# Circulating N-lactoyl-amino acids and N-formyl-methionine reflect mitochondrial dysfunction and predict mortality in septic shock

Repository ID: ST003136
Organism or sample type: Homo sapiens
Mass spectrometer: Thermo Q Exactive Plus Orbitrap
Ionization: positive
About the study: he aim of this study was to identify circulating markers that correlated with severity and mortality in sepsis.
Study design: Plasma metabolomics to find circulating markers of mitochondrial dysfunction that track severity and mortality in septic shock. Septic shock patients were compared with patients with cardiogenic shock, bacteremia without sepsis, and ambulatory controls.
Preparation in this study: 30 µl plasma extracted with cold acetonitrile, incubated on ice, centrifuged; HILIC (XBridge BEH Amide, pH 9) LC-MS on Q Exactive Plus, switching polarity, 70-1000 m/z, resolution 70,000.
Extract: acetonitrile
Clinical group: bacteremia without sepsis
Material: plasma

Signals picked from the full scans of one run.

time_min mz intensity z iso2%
5.73 203.973 6.2e5 - -
5.73 246.033 5.7e5 - -
5.73 652.920 3.9e5 - -
5.74 776.990 9.4e5 - -
5.74 718.949 8.8e5 - -
5.74 140.047 8.7e5 - -
5.74 202.006 8.5e5 - -
5.74 307.971 8.2e5 - -
5.74 336.986 7.6e5 - -
5.74 301.035 7.2e5 - -
5.74 134.019 6.8e5 - -
5.74 128.948 6.8e5 - -
5.74 534.975 5.7e5 - -
5.74 439.160 5.2e5 - -
5.74 301.990 5.2e5 - -
5.74 328.035 5.1e5 - -
5.74 739.982 4.6e5 - -
5.74 669.960 4.4e5 - -
5.74 858.993 4.1e5 - -
5.74 298.025 3.9e5 - -
5.74 137.984 3.9e5 - -
5.74 219.032 3.4e5 - -
5.74 176.041 2.0e5 - -
5.76 576.499 8.3e5 - -
5.76 473.984 7.9e5 - -
5.76 535.497 7.7e5 - -
5.76 710.961 7.2e5 - -
5.76 187.007 6.9e5 - -
5.76 78.046 6.9e5 - -
5.76 637.989 6.8e5 - -
5.76 104.986 6.8e5 - -
5.76 104.980 6.6e5 - -
5.76 616.978 6.5e5 - -
5.76 612.021 6.4e5 - -
5.76 617.500 6.1e5 - -
5.76 780.983 5.7e5 - -
5.76 389.973 5.7e5 - -
5.76 241.998 5.7e5 - -
5.76 268.949 5.6e5 - -
5.76 553.980 4.7e5 - -
5.76 588.479 4.7e5 - -
5.76 471.976 4.3e5 - -
5.76 792.964 4.2e5 - -
5.76 751.963 4.1e5 - -
5.76 186.966 3.8e5 - -
5.76 833.966 3.5e5 - -
5.76 532.980 3.2e5 - -
5.76 717.984 3.1e5 - -
5.76 600.018 2.9e5 - -
5.76 383.038 2.7e5 - -
5.78 874.968 4.0e5 - -
5.78 212.972 2.8e5 - -
5.78 803.020 2.7e5 - -
5.80 350.984 9.4e5 - -
5.80 418.989 8.2e5 - -
5.80 679.515 7.3e5 - -
5.80 698.981 5.2e5 - -
5.80 989.985 5.2e5 2 -
5.80 761.518 5.0e5 - -
5.80 87.218 3.3e5 - -
5.80 105.042 2.4e5 - -
5.82 826.481 9.4e5 - -
5.82 814.500 7.7e5 - -
5.82 172.980 7.0e5 - -
5.82 500.992 6.9e5 - -
5.82 855.502 6.6e5 - -
5.82 84.556 6.5e5 - -
5.82 937.503 4.8e5 - -
5.82 920.464 4.6e5 - -
5.82 556.008 4.6e5 - -
5.82 804.945 4.1e5 - -
5.82 966.023 4.0e5 2 -
5.82 93.667 3.7e5 - -
5.82 617.479 2.2e5 - -
5.82 96.329 2.1e5 - -
5.84 867.481 9.2e5 2 -
5.84 937.004 8.9e5 - -
5.84 785.479 8.4e5 - -
5.84 884.021 7.5e5 2 -
5.84 486.488 6.9e5 2 -
5.84 908.483 6.7e5 - -
5.84 843.520 6.4e5 - -
5.84 78.107 5.9e5 - -
5.84 720.517 5.0e5 2 -
5.84 978.003 5.0e5 2 -
5.84 809.440 4.5e5 - -
5.84 244.954 4.3e5 - -
5.84 87.218 4.2e5 - -
5.84 773.999 4.1e5 - -
5.84 786.983 3.6e5 - -
5.84 87.749 2.7e5 - -
5.84 351.993 2.1e5 - -
5.86 949.484 6.4e5 2 -
5.86 868.990 5.0e5 - -
5.86 638.513 4.2e5 - -
5.86 269.027 4.0e5 - -
5.86 598.991 2.2e5 - -
5.86 75.556 2.0e5 - -
5.88 123.003 2.4e5 - -
5.90 707.020 9.0e5 - -
5.90 529.011 8.7e5 - -
5.90 207.014 8.7e5 - -
5.90 540.991 8.6e5 - -
5.90 105.029 7.4e5 - -
5.90 789.022 6.9e5 - -
5.90 499.990 6.7e5 - -
5.90 847.065 6.7e5 - -
5.90 459.031 6.6e5 - -
5.90 663.995 6.4e5 1 -
5.90 371.020 6.2e5 - -
5.90 734.019 5.7e5 - -
5.90 269.149 5.7e5 - -
5.90 929.067 5.4e5 - -
5.90 634.975 5.3e5 - -
5.90 675.975 5.1e5 - -
5.90 84.556 4.5e5 - -
5.90 187.081 4.2e5 - -
5.90 592.953 2.9e5 - -
5.90 747.000 2.6e5 - -
5.90 879.964 2.5e5 - -
5.92 128.949 8.3e5 - -
5.92 581.992 7.4e5 - -
5.92 354.009 3.7e5 - -
5.92 932.946 2.5e5 - -
5.92 798.980 1.9e5 - -
5.94 282.044 7.5e5 - -
5.94 364.047 5.8e5 - -
5.94 304.026 3.0e5 - -
5.94 610.055 2.9e5 - -
5.96 563.039 8.4e5 - -
5.96 446.050 4.0e5 - -
5.96 504.997 3.5e5 - -
5.96 528.053 2.9e5 - -
5.96 110.071 2.8e5 - -
5.96 135.003 2.4e5 - -
5.96 255.986 2.1e5 - -
5.97 87.977 8.4e5 - -
5.97 422.994 7.0e5 - -
5.97 90.977 6.9e5 - -
5.97 232.017 6.8e5 - -
5.97 257.009 6.5e5 - -
5.97 106.050 6.2e5 - -
5.97 396.023 5.4e5 - -
5.97 645.042 4.5e5 - -
5.97 587.000 3.9e5 - -
5.97 669.003 3.4e5 - -
5.97 533.963 2.1e5 - -
5.99 296.066 9.1e5 - -
5.99 155.043 8.8e5 - -
5.99 340.991 8.5e5 - -
5.99 341.031 7.0e5 - -
5.99 259.028 5.6e5 - -
5.99 133.061 3.9e5 - -
5.99 423.034 3.4e5 - -
5.99 727.043 3.0e5 - -
5.99 505.036 2.9e5 - -
5.99 944.425 2.6e5 - -
5.99 551.004 2.6e5 - -
5.99 833.899 1.9e5 - -
6.01 175.006 2.3e5 - -
6.01 281.009 2.0e5 - -
6.01 681.941 1.2e5 - -
6.03 768.439 5.9e5 - -
6.03 105.004 5.6e5 - -
6.03 168.099 5.6e5 - -
6.03 250.102 4.8e5 - -
6.03 862.422 4.5e5 - -
6.03 932.445 4.0e5 - -
6.03 187.012 3.2e5 - -
6.03 186.976 2.8e5 - -
6.03 128.904 2.7e5 - -
6.03 786.986 2.7e5 - -
6.03 156.042 2.3e5 - -
6.03 104.976 2.2e5 - -
6.03 105.065 2.1e5 - -
6.05 239.064 8.9e5 - -
6.05 187.023 3.1e5 - -
6.05 833.402 2.8e5 - -
6.05 516.869 2.0e5 - -
6.07 779.918 8.9e5 - -
6.07 104.980 5.7e5 - -
6.07 294.939 5.1e5 - -
6.07 522.430 4.9e5 - -
6.07 984.926 4.8e5 - -
6.07 268.966 3.6e5 - -
6.07 186.967 3.3e5 - -
6.07 698.417 3.0e5 - -
6.07 604.933 2.5e5 - -
6.07 787.960 2.1e5 - -
6.07 128.971 1.7e5 - -
6.07 128.943 1.4e5 - -
6.09 148.060 8.8e5 - -
6.09 253.999 4.0e5 - -
6.09 955.905 3.8e5 - -
6.09 105.006 3.7e5 - -
6.09 169.980 2.8e5 - -
6.09 639.873 2.7e5 - -
6.09 459.921 2.4e5 - -
6.09 88.076 1.9e5 - -
6.11 574.911 9.0e5 - -
